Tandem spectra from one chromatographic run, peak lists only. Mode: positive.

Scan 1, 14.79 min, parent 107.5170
<mass_to_charge>84.9061 86.0043 88.9324 89.0561 95.0121 95.9744 97.9520 97.9879 98.0108 98.9471</mass_to_charge>
<h>10.0 60.6 13.7 11.2 100.0 20.0 26.2 21.3 14.4 22.5</h>

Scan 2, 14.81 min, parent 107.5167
<mass_to_charge>77.0004 82.0000 86.0053 86.9956 89.9633 90.9485 97.9522</mass_to_charge>
<h>27.3 37.7 100.0 62.4 24.7 29.9 31.2</h>

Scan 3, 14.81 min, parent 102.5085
<mass_to_charge>78.9815 79.0162 88.0231 91.0004 91.0214 92.9510 93.0559 97.0224 99.0235 100.0028</mass_to_charge>
<h>6.8 54.2 100.0 9.8 3.4 4.4 6.8 16.6 5.8 5.4</h>

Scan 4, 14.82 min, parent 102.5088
<mass_to_charge>79.0191 80.0155 88.0218 90.9479 90.9954 91.9971 97.0291 98.0273 99.9455</mass_to_charge>
<h>51.9 6.7 100.0 3.2 7.7 6.2 8.4 5.2 4.9</h>

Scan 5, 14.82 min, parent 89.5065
<mass_to_charge>77.9986 86.0065 87.0039</mass_to_charge>
<h>7.3 7.6 100.0</h>

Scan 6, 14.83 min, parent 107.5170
<mass_to_charge>80.9380 86.0066 88.9325 88.9548 89.9374 95.0115 96.0077 98.9477 104.0154 105.0143</mass_to_charge>
<h>13.9 42.6 50.0 14.8 18.0 100.0 59.0 21.3 16.4 53.3</h>

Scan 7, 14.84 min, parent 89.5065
<mass_to_charge>77.9990 86.0070 87.0037</mass_to_charge>
<h>14.1 9.2 100.0</h>

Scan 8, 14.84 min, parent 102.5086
<mass_to_charge>74.9451 78.9697 79.0184 79.0944 85.0109 88.0231 88.0504 91.0941 92.9976 97.0115 97.0288</mass_to_charge>
<h>3.2 6.6 35.2 7.0 9.3 100.0 6.8 4.3 4.5 7.3 39.0</h>

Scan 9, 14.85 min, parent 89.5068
<mass_to_charge>77.9989 86.0067 87.0038</mass_to_charge>
<h>5.5 9.2 100.0</h>

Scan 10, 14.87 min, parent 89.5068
<mass_to_charge>77.9995 86.0065 87.0037</mass_to_charge>
<h>12.0 9.0 100.0</h>

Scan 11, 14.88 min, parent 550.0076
<mass_to_charge>115.9554 133.9704 151.9806 175.9916 216.8587 245.9399 245.9665 247.9370 251.8152 445.2446 470.9802 509.0933 525.9872 526.4957 526.9937 527.4990 527.9953 538.0015</mass_to_charge>
<h>10.3 16.8 12.7 6.3 6.0 5.5 5.8 13.0 10.1 5.5 9.1 7.0 13.5 9.1 100.0 28.9 8.7 8.1</h>

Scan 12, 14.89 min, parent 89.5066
<mass_to_charge>77.9986 86.0056 87.0038</mass_to_charge>
<h>10.5 8.9 100.0</h>

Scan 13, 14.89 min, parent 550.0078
<mass_to_charge>94.9892 115.9585 133.9691 185.9493 395.8095 405.8306 407.8864 453.8337 462.1522 503.8287 519.5134 525.9912 526.4985 526.9914 527.1320 527.2068 527.4833 538.5144</mass_to_charge>
<h>7.8 36.2 22.7 11.7 8.1 7.8 7.3 7.1 7.6 7.8 12.0 15.9 12.2 100.0 16.6 7.8 40.1 8.3</h>

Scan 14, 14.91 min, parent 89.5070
<mass_to_charge>77.9997 86.0061 87.0038</mass_to_charge>
<h>6.5 8.0 100.0</h>

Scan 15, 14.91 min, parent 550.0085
<mass_to_charge>115.9614 133.9691 149.0453 182.0600 229.9217 245.9375 247.9326 321.9273 341.9358 358.7995 470.9869 472.1223 509.4281 526.9895 527.4930 528.0020 530.9915 537.9998</mass_to_charge>
<h>13.1 26.3 8.1 7.1 9.6 7.5 7.5 7.9 6.9 7.9 8.8 7.1 7.1 100.0 31.3 7.7 6.2 6.0</h>

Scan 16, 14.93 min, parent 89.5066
<mass_to_charge>77.9977 82.9961 86.0052 87.0038</mass_to_charge>
<h>8.0 2.2 4.9 100.0</h>

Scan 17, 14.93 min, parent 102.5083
<mass_to_charge>79.0192 88.0229 88.9839 91.0002 92.9491 96.0117 97.0292 100.0110 100.0319</mass_to_charge>
<h>8.1 100.0 9.7 10.3 4.8 10.3 36.8 11.0 13.2</h>

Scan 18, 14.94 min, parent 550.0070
<mass_to_charge>90.9442 115.9586 133.9711 229.9146 232.9297 250.9219 265.3335 339.9406 344.8412 433.9525 454.9382 469.9824 470.9863 517.9903 519.0007 526.9929 527.4918 527.9935</mass_to_charge>
<h>7.5 30.1 18.3 6.7 5.2 5.2 5.7 6.5 5.7 6.2 5.6 7.6 7.0 6.7 8.4 100.0 25.4 9.5</h>

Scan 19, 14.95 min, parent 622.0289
<mass_to_charge>170.9699 209.9655 243.9362 245.9409 246.9156 252.9320 254.9394 265.9918 274.9305 281.9130 286.9396 289.9405 292.9239 331.9465 425.9960 466.6712 540.0345 622.0296</mass_to_charge>
<h>5.9 7.4 12.8 9.0 7.9 5.9 6.9 6.1 11.5 6.1 7.2 11.3 6.9 9.2 6.4 8.4 9.7 100.0</h>

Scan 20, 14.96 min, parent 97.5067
<mass_to_charge>77.0041 78.0012 81.9334 86.0057 87.0029 88.9307 90.9456 93.0020</mass_to_charge>
<h>6.3 9.1 3.7 12.9 100.0 5.4 3.7 7.7</h>

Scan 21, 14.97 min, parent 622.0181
<mass_to_charge>149.9478 164.9565 218.8643 226.9802 232.9280 233.7969 245.9308 247.9279 288.0120 311.9256 311.9545 329.9657 331.9510 373.9710 393.9730 477.9875 541.1995 542.0581</mass_to_charge>
<h>69.0 92.9 71.5 92.9 61.9 69.0 92.9 57.1 88.1 54.8 97.6 95.2 73.8 57.1 54.8 85.7 57.1 100.0</h>

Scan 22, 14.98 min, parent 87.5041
<mass_to_charge>78.0000 81.9962</mass_to_charge>
<h>100.0 69.5</h>

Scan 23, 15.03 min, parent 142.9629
<mass_to_charge>90.9478 104.0088 112.9519 113.9645 115.9428 116.9697 117.9468 121.9117 121.9451 121.9656 122.9659 123.9420 131.9624 132.9670 136.9575 137.9569 138.9555 140.9545</mass_to_charge>
<h>27.7 8.5 8.0 5.1 4.3 6.7 9.1 6.9 5.1 100.0 6.7 5.6 22.4 4.8 8.5 6.7 5.3 15.7</h>

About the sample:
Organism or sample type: Citrus sinensis
Instrument: maXis 4G
Sample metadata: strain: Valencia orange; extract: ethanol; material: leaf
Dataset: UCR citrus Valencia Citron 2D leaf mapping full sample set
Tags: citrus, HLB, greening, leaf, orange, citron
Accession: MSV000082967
